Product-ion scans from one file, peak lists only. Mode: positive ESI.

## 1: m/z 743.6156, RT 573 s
m/z (Th)  int
743.615  100
82.625  5

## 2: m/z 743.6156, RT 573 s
m/z (Th)  int
743.616  100
82.625  5

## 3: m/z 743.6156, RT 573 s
m/z (Th)  int
743.616  100

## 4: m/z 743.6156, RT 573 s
m/z (Th)  int
743.615  100

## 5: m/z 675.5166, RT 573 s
m/z (Th)  int
675.517  100

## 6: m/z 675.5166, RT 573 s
m/z (Th)  int
675.516  100

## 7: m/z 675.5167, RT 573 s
m/z (Th)  int
675.517  100
75.058  5
615.497  2

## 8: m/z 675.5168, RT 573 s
m/z (Th)  int
675.517  100
75.058  5
615.497  4

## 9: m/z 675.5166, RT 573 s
m/z (Th)  int
675.517  100
75.058  5
615.496  2

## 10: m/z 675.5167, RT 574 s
m/z (Th)  int
675.517  100
75.058  5

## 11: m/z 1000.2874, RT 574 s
m/z (Th)  int
998.288  100
1000.288  85

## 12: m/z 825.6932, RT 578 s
m/z (Th)  int
825.692  100
91.745  5
571.468  4

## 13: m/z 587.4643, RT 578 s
m/z (Th)  int
587.464  100

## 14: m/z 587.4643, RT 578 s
m/z (Th)  int
587.465  100
65.274  5

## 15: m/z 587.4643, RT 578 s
m/z (Th)  int
587.467  100
65.274  5

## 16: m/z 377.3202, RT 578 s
m/z (Th)  int
377.320  100
69.070  29

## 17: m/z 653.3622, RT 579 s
m/z (Th)  int
653.362  100
315.029  23
200.062  12
150.010  11
338.045  8

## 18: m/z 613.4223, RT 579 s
m/z (Th)  int
613.422  100

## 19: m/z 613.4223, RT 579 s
m/z (Th)  int
613.422  100

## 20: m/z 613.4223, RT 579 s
m/z (Th)  int
613.415  100

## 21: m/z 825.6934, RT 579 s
m/z (Th)  int
825.694  100
91.745  5
543.438  2

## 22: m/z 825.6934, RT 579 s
m/z (Th)  int
825.694  100
91.745  5
543.438  2

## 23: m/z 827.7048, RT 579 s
m/z (Th)  int
825.694  100
827.704  27

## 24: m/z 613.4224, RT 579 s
m/z (Th)  int
613.423  100
68.159  5

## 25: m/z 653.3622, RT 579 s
m/z (Th)  int
202.078  100
144.982  54
146.980  25
613.422  25
587.464  16
81.045  16
608.467  14
203.081  14
653.362  13
614.426  11
588.468  6
609.470  6
591.440  5
505.350  4
451.245  4
587.371  4
171.149  4
519.308  3
383.183  3
615.429  2
592.444  2
629.396  2
145.985  2
199.180  2
103.955  2
603.438  2
358.980  2
101.071  2

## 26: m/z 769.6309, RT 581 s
m/z (Th)  int
769.631  100

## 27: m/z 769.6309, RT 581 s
m/z (Th)  int
769.631  100
85.515  5

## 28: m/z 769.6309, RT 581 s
m/z (Th)  int
769.631  100
85.515  5

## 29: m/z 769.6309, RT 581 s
m/z (Th)  int
769.631  100

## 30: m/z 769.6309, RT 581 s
m/z (Th)  int
769.631  100

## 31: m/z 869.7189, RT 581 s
m/z (Th)  int
869.719  100

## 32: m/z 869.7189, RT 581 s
m/z (Th)  int
869.719  100
96.636  5

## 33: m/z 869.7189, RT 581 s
m/z (Th)  int
869.719  100

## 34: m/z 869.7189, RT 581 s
m/z (Th)  int
869.719  100

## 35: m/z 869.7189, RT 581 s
m/z (Th)  int
869.719  100

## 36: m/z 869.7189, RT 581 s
m/z (Th)  int
869.717  100

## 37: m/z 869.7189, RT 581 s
m/z (Th)  int
869.719  100

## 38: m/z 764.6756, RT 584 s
m/z (Th)  int
764.676  100

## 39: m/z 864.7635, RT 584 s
m/z (Th)  int
864.764  100

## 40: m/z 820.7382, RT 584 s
m/z (Th)  int
820.738  100

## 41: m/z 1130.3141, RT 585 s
m/z (Th)  int
1130.315  100
1128.316  92

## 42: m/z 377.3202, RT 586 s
m/z (Th)  int
377.320  100
69.070  22

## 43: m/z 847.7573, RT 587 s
m/z (Th)  int
576.507  100
847.758  95

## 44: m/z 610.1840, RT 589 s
m/z (Th)  int
610.184  100

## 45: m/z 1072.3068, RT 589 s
m/z (Th)  int
355.070  100
371.101  77
429.089  50
1072.312  49
445.120  44
299.062  41
285.010  41
359.029  32
281.051  18
225.043  17
149.045  17
503.108  16
1037.268  16

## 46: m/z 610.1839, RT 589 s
m/z (Th)  int
610.184  100
355.070  75

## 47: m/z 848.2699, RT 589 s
m/z (Th)  int
576.507  100
371.102  66

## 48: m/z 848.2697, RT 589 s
m/z (Th)  int
848.270  100

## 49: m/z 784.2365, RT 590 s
m/z (Th)  int
784.246  100
783.569  90

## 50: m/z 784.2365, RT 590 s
m/z (Th)  int
783.569  100
784.247  40

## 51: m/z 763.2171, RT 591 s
m/z (Th)  int
763.213  100
184.073  20
